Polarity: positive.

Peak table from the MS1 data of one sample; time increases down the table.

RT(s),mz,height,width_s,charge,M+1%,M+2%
362,185.985,9.1e0,6,-,-,-
362,113.011,9.1e0,4,-,-,-
363,775.202,1.9e1,5,-,-,-
363,469.110,1.2e1,4,-,-,-
364,114.975,1.3e1,9,-,-,-
365,149.957,7.1e0,5,-,-,-
365,659.208,2.7e1,4,-,-,-
365,117.957,1.3e1,4,-,-,-
366,182.987,2.2e1,5,-,-,-
366,187.956,9.1e0,5,-,-,-
366,331.092,1.5e1,6,-,-,-
366,139.990,1.3e1,7,-,-,-
366,111.518,1.1e1,10,-,-,-
367,115.966,1.8e1,9,-,-,-
367,184.989,9.1e0,5,-,-,-
367,155.001,2.9e1,4,-,-,-
368,112.963,1.6e1,5,-,-,-
368,393.082,1.1e1,3,-,-,-
369,110.018,2.8e1,22,-,-,-
369,102.093,2.3e1,17,-,-,-
369,156.965,1.2e1,5,-,-,-
369,669.193,1.0e1,5,-,-,-
369,137.980,7.1e0,10,-,-,-
370,169.975,2.1e1,13,-,-,-
371,130.012,7.3e0,4,-,-,-
372,185.983,1.2e1,5,-,-,-
373,102.090,2.0e1,6,-,-,-
373,184.977,1.5e1,4,-,-,-
373,558.174,1.2e1,6,-,-,-
373,201.008,1.8e1,7,-,-,-
374,143.956,1.5e1,4,-,-,-
375,114.970,1.7e1,6,-,-,-
376,689.211,4.3e1,4,-,-,-
376,112.017,3.1e1,36,-,-,-
376,112.960,1.6e1,6,-,-,-
376,1048.372,8.1e0,5,-,-,-
377,287.054,4.2e1,5,-,-,-
377,179.149,1.2e1,2,-,-,-
378,690.211,1.6e1,5,-,-,-
378,102.014,8.1e0,6,-,-,-
379,100.508,2.2e1,6,-,-,-
380,184.977,1.1e1,4,-,-,-
380,431.144,1.4e1,5,-,-,-
381,430.136,2.8e1,3,-,-,-
381,111.989,2.5e1,4,-,-,-
381,159.967,1.5e1,6,-,-,-
382,612.161,8.0e0,4,-,-,-
382,186.960,5.0e1,4,-,-,-
383,778.221,2.1e1,5,-,-,-
383,171.997,1.8e1,6,-,-,-
383,779.242,1.3e1,5,-,-,-
384,801.223,2.8e1,6,-,-,-
384,457.105,7.1e0,4,-,-,-
384,186.957,4.9e1,39,-,-,-
384,797.289,2.4e1,4,-,-,-
385,873.179,4.1e1,4,-,-,-
385,111.983,2.8e1,26,-,-,-
386,112.966,1.8e1,4,-,-,-
386,110.017,2.0e1,4,-,-,-
386,185.988,1.4e1,5,-,-,-
387,145.933,1.2e1,4,-,-,-
387,258.892,9.1e0,7,-,-,-
387,154.995,2.8e1,3,-,-,-
387,241.886,1.3e1,3,-,-,-
387,165.994,8.1e0,6,-,-,-
389,112.015,3.3e1,12,-,-,-
389,110.020,2.7e1,5,-,-,-
389,111.522,1.3e1,3,-,-,-
390,419.099,2.3e1,7,-,-,-
390,171.991,1.5e1,5,-,-,-
390,102.015,8.1e0,7,-,-,-
391,139.989,1.2e1,4,-,-,-
391,140.994,9.1e0,4,-,-,-
391,102.092,2.6e1,7,-,-,-
392,115.967,2.5e1,4,-,-,-
393,111.979,2.1e1,6,-,-,-
393,159.965,1.9e1,3,-,-,-
393,184.988,9.1e0,5,-,-,-
394,102.094,2.6e1,7,-,-,-
394,117.965,9.1e0,4,-,-,-
395,158.004,1.6e1,3,-,-,-
396,111.983,1.9e1,3,-,-,-
397,130.006,9.3e0,8,-,-,-
398,201.011,2.0e1,4,-,-,-
398,114.972,9.5e0,2,-,-,-
398,117.937,8.1e0,6,-,-,-
398,301.253,8.2e0,5,-,-,-
400,729.382,8.1e0,3,-,-,-
400,154.996,3.1e1,2,-,-,-
400,143.960,9.1e0,4,-,-,-
400,236.937,8.1e0,5,-,-,-
401,112.018,3.2e1,8,-,-,-
401,158.000,1.4e1,3,-,-,-
403,111.984,2.7e1,7,-,-,-
403,102.092,2.4e1,12,-,-,-
403,111.523,1.1e1,8,-,-,-
403,111.518,1.4e1,16,-,-,-
404,158.008,1.5e1,4,-,-,-
404,112.518,8.1e0,8,-,-,-
404,110.017,2.6e1,17,-,-,-
404,169.974,1.7e1,4,-,-,-
404,258.889,1.3e1,5,-,-,-
405,303.895,1.2e1,5,-,-,-
407,154.996,3.8e1,6,-,-,-
407,111.984,2.8e1,4,-,-,-
408,114.975,1.5e1,6,-,-,-
410,115.964,1.8e1,5,-,-,-
410,149.950,9.8e0,8,-,-,-
411,241.888,2.2e1,2,-,-,-
411,184.980,1.1e1,7,-,-,-
412,158.003,1.7e1,12,-,-,-
412,184.994,9.8e0,6,-,-,-
412,111.520,1.2e1,6,-,-,-
412,236.945,8.1e0,5,-,-,-
413,171.992,1.6e1,5,-,-,-
414,143.959,1.5e1,7,-,-,-
415,159.965,1.5e1,6,-,-,-
417,139.035,8.1e0,2,-,-,-
418,145.930,1.3e1,4,-,-,-
418,113.014,1.0e1,7,-,-,-
419,599.318,1.7e1,4,-,-,-
419,114.971,1.3e1,4,-,-,-
420,186.958,5.1e1,18,-,-,-
420,139.991,1.9e1,8,-,-,-
421,154.996,3.5e1,6,-,-,-
421,115.965,1.8e1,5,-,-,-
421,156.965,1.3e1,8,-,-,-
422,110.019,2.8e1,21,-,-,-
422,185.989,1.7e1,6,-,-,-
422,115.968,2.5e1,8,-,-,-
423,182.991,1.9e1,5,-,-,-
424,102.093,2.5e1,31,-,-,-
424,112.958,2.0e1,14,-,-,-
426,184.974,9.3e0,3,-,-,-
426,113.014,9.1e0,5,-,-,-
427,159.969,1.4e1,4,-,-,-
427,149.134,4.6e1,4,-,-,-
428,374.286,2.9e1,5,-,-,-
428,159.119,1.7e1,6,-,-,-
428,384.162,1.4e1,5,-,-,-
428,330.082,1.3e1,8,-,-,-
428,266.059,5.1e1,7,-,-,-
428,346.266,8.8e0,4,-,-,-
429,385.154,4.2e1,8,-,-,-
429,135.112,1.4e1,5,-,-,-
429,362.146,1.4e1,3,-,-,-
429,194.583,7.1e0,3,-,-,-
429,681.433,7.1e0,6,-,-,-
430,301.070,3.5e1,6,-,-,-
430,115.965,1.9e1,9,-,-,-
430,295.230,7.1e0,3,-,-,-
432,158.003,1.6e1,5,-,-,-
432,383.161,4.7e1,3,-,-,-
432,142.970,1.4e1,6,-,-,-
432,184.985,1.3e1,5,-,-,-
432,236.941,1.0e1,5,-,-,-
433,267.066,2.0e1,4,-,-,-
433,140.996,8.1e0,2,-,-,-
434,557.175,8.1e0,3,-,-,-
434,201.007,1.7e1,7,-,-,-
434,185.984,1.2e1,3,-,-,-
434,114.973,1.2e1,2,-,-,-
436,100.507,2.4e1,4,-,-,-
436,143.961,1.2e1,4,-,-,-
437,169.978,2.0e1,11,-,-,-
437,186.959,5.6e1,2,-,-,-
437,131.969,8.1e0,3,-,-,-
437,183.994,7.1e0,4,-,-,-
438,110.018,2.7e1,26,-,-,-
438,111.517,1.4e1,5,-,-,-
438,114.973,9.8e0,4,-,-,-
438,147.963,8.1e0,7,-,-,-
438,159.966,2.3e1,5,-,-,-
438,115.969,2.3e1,3,-,-,-
438,201.013,1.9e1,3,-,-,-
440,171.995,1.3e1,6,-,-,-
440,102.033,7.2e0,5,-,-,-
440,186.960,4.9e1,6,-,-,-
441,331.087,1.2e1,5,-,-,-
441,113.013,1.1e1,9,-,-,-
442,396.219,8.1e0,3,-,-,-
442,112.962,2.3e1,4,-,-,-
442,114.970,1.7e1,3,-,-,-
442,126.953,9.1e0,5,-,-,-
443,145.930,1.9e1,7,-,-,-
443,158.000,1.7e1,7,-,-,-
443,241.888,2.4e1,10,-,-,-
443,130.012,1.0e1,3,-,-,-
443,137.985,8.1e0,3,-,-,-
444,159.969,1.6e1,6,-,-,-
444,185.987,1.2e1,3,-,-,-
444,258.888,1.2e1,6,-,-,-
445,113.021,8.1e0,3,-,-,-
446,115.966,2.4e1,7,-,-,-
446,171.991,1.7e1,8,-,-,-
446,139.958,8.8e0,5,-,-,-
446,112.513,8.1e0,8,-,-,-
446,100.011,8.1e0,7,-,-,-
447,102.093,2.5e1,18,-,-,-
447,139.985,2.0e1,11,-,-,-
448,143.959,1.8e1,5,-,-,-
448,140.992,8.1e0,6,-,-,-
449,100.510,2.2e1,7,-,-,-
449,323.086,1.7e1,4,-,-,-
449,111.985,2.3e1,14,-,-,-
449,303.892,1.4e1,6,-,-,-
450,241.886,1.8e1,8,-,-,-
450,114.969,1.3e1,5,-,-,-
450,147.118,2.0e1,4,-,-,-
450,111.519,1.7e1,12,-,-,-
451,145.931,1.1e1,3,-,-,-
452,715.402,4.9e1,6,-,-,-
452,156.972,1.5e1,5,-,-,-
452,348.275,1.1e1,5,-,-,-
453,385.167,5.6e1,4,-,-,-
453,387.170,3.8e1,4,-,-,-
453,325.094,7.7e0,4,-,-,-
453,159.115,2.2e1,8,-,-,-
453,133.103,1.7e1,4,-,-,-
453,613.298,1.1e1,5,-,-,-
454,387.177,3.4e1,6,-,-,-
454,110.016,2.5e1,7,-,-,-
455,115.963,2.4e1,8,-,-,-
455,147.114,1.1e1,5,-,-,-
455,167.146,9.4e0,5,-,-,-
456,154.997,3.2e1,4,-,-,-
456,149.131,4.1e1,4,-,-,-
456,367.158,1.8e1,5,-,-,-
456,213.154,1.3e1,3,-,-,-
456,253.069,8.1e0,4,-,-,-
457,278.223,1.9e1,5,-,-,-
457,117.965,1.1e1,8,-,-,-
457,115.969,2.0e1,6,-,-,-
457,159.968,1.4e1,5,-,-,-
457,171.996,1.3e1,3,-,-,-
457,389.164,1.3e1,6,-,-,-
458,177.125,1.8e1,3,-,-,-
458,149.952,8.1e0,6,-,-,-
458,717.407,1.3e1,4,-,-,-
459,600.339,2.5e1,5,-,-,-
459,145.937,1.4e1,6,-,-,-
459,271.090,4.8e1,5,-,-,-
459,483.232,3.2e1,3,-,-,-
459,268.082,3.1e1,4,-,-,-
459,601.322,2.7e1,4,-,-,-
459,162.134,2.5e1,3,-,-,-
459,119.089,2.1e1,4,-,-,-
459,137.132,1.9e1,5,-,-,-
459,143.958,1.6e1,5,-,-,-
460,105.066,8.5e0,6,-,-,-
461,182.983,2.0e1,4,-,-,-
461,171.998,1.1e1,4,-,-,-
462,112.962,1.3e1,3,-,-,-
462,159.965,1.6e1,3,-,-,-
462,241.886,1.6e1,3,-,-,-
462,113.017,1.1e1,3,-,-,-
462,121.100,1.1e1,8,-,-,-
463,186.959,4.4e1,16,-,-,-
463,112.517,1.0e1,3,-,-,-
463,536.146,9.1e0,3,-,-,-
464,114.974,1.5e1,5,-,-,-
464,130.008,1.0e1,9,-,-,-
464,277.099,8.9e0,4,-,-,-
464,140.995,7.1e0,4,-,-,-
465,309.110,1.5e1,3,-,-,-
465,273.080,9.1e0,4,-,-,-
465,111.526,1.0e1,5,-,-,-
466,111.522,1.8e1,12,-,-,-
466,119.087,1.3e1,6,-,-,-
466,140.995,7.1e0,4,-,-,-
466,102.092,3.4e1,9,-,-,-
466,182.986,2.1e1,8,-,-,-
466,169.979,1.9e1,3,-,-,-
467,115.967,2.5e1,12,-,-,-
468,186.957,4.1e1,5,-,-,-
468,111.984,2.9e1,7,-,-,-
468,149.954,1.1e1,7,-,-,-
469,111.518,1.5e1,4,-,-,-
470,171.998,1.8e1,9,-,-,-
470,156.965,1.2e1,9,-,-,-
470,112.513,9.1e0,6,-,-,-
470,130.006,7.4e0,5,-,-,-
472,139.988,2.3e1,4,-,-,-
472,602.353,1.8e1,3,-,-,-
472,638.240,5.0e1,4,-,-,-
473,301.250,3.5e1,4,-,-,-
473,531.297,2.7e1,6,-,-,-
473,639.235,2.7e1,4,-,-,-
473,169.976,1.9e1,10,-,-,-
473,201.008,1.9e1,9,-,-,-
473,184.982,1.6e1,8,-,-,-
473,114.972,1.3e1,3,-,-,-
473,679.259,1.1e1,5,-,-,-
474,257.227,2.2e1,7,-,-,-
474,283.244,1.6e1,5,-,-,-
474,158.005,1.5e1,4,-,-,-
474,550.308,4.2e1,8,-,-,-
474,636.239,1.2e1,6,-,-,-
476,102.094,2.5e1,5,-,-,-
477,143.962,1.7e1,8,-,-,-
477,551.313,1.1e1,6,-,-,-
477,176.976,7.8e0,5,-,-,-
478,299.241,9.1e0,4,-,-,-
478,638.229,3.4e1,3,-,-,-
478,159.965,1.9e1,5,-,-,-
478,117.959,1.1e1,3,-,-,-
478,147.960,7.1e0,2,-,-,-
479,241.887,2.3e1,3,-,-,-
479,149.954,9.1e0,5,-,-,-
479,682.276,8.1e0,8,-,-,-
479,139.022,7.1e0,6,-,-,-
480,638.240,3.6e1,6,-,-,-
480,169.982,2.2e1,7,-,-,-
480,607.320,1.1e1,4,-,-,-
480,186.958,5.1e1,5,-,-,-
480,303.891,1.1e1,4,-,-,-
481,117.964,1.0e1,4,-,-,-
481,639.244,2.4e1,4,-,-,-
482,111.521,1.5e1,12,-,-,-
483,115.962,2.1e1,5,-,-,-
483,143.042,8.1e0,5,-,-,-
485,112.962,2.0e1,4,-,-,-
485,241.887,2.0e1,6,-,-,-
485,169.982,2.0e1,7,-,-,-
485,113.016,1.1e1,8,-,-,-
486,185.985,1.5e1,7,-,-,-
486,100.012,1.0e1,6,-,-,-
486,147.970,7.1e0,7,-,-,-
487,111.984,4.0e1,11,-,-,-
488,145.930,1.5e1,5,-,-,-
488,171.990,1.4e1,3,-,-,-
488,114.970,1.1e1,3,-,-,-
489,182.979,2.8e1,7,-,-,-
490,156.966,1.2e1,3,-,-,-
492,303.891,1.0e1,7,-,-,-
492,112.514,8.0e0,5,-,-,-
492,100.507,2.4e1,6,-,-,-
492,112.959,2.0e1,5,-,-,-
493,115.966,3.1e1,10,-,-,-
493,158.000,1.4e1,6,-,-,-
493,241.887,2.2e1,4,-,-,-
494,112.520,1.0e1,14,-,-,-
494,155.001,3.1e1,4,-,-,-
495,201.009,1.9e1,9,-,-,-
496,258.890,2.6e1,11,-,-,-
496,228.196,2.5e1,6,-,-,-
496,185.981,7.8e0,6,-,-,-
497,113.018,1.0e1,5,-,-,-
497,127.966,7.1e0,5,-,-,-
498,186.958,5.6e1,16,-,-,-
498,149.952,1.0e1,3,-,-,-
498,102.093,2.2e1,12,-,-,-
499,241.884,2.4e1,4,-,-,-
499,102.020,8.1e0,7,-,-,-
499,131.969,7.1e0,7,-,-,-
500,169.982,2.0e1,5,-,-,-
500,111.519,1.8e1,10,-,-,-
500,113.012,1.0e1,4,-,-,-
500,147.969,7.1e0,4,-,-,-
500,110.018,3.9e1,41,-,-,-
500,112.959,1.5e1,7,-,-,-
503,114.971,1.5e1,8,-,-,-
503,115.967,2.3e1,9,-,-,-
504,124.966,7.1e0,4,-,-,-
504,156.973,1.2e1,6,-,-,-
504,112.516,1.0e1,11,-,-,-
504,147.971,7.1e0,3,-,-,-
505,111.982,2.8e1,16,-,-,-
505,139.989,2.0e1,7,-,-,-
505,201.010,2.2e1,13,-,-,-
505,184.978,1.3e1,7,-,-,-
507,112.961,2.0e1,4,-,-,-
507,241.888,2.0e1,6,-,-,-
507,154.994,3.7e1,5,-,-,-
508,303.893,1.3e1,5,-,-,-
510,182.979,2.7e1,8,-,-,-
510,142.962,1.3e1,8,-,-,-
510,155.005,2.7e1,5,-,-,-
510,184.983,1.5e1,10,-,-,-
510,158.002,1.3e1,3,-,-,-
511,200.007,7.1e0,3,-,-,-
512,113.020,1.0e1,5,-,-,-
514,112.521,1.4e1,6,-,-,-
514,169.980,2.1e1,7,-,-,-
515,100.012,1.2e1,7,-,-,-
515,265.107,7.1e0,5,-,-,-
515,153.984,1.1e1,4,-,-,-
517,112.956,1.7e1,8,-,-,-
517,171.993,1.5e1,7,-,-,-
517,101.009,8.1e0,3,-,-,-
517,113.009,1.0e1,5,-,-,-
518,143.957,1.7e1,8,-,-,-
518,185.982,1.3e1,8,-,-,-
519,117.961,1.3e1,4,-,-,-
519,158.008,1.2e1,4,-,-,-
520,114.968,1.8e1,4,-,-,-
520,130.007,1.0e1,6,-,-,-
520,241.883,2.4e1,5,-,-,-
520,142.963,1.4e1,6,-,-,-
521,102.090,2.1e1,20,-,-,-
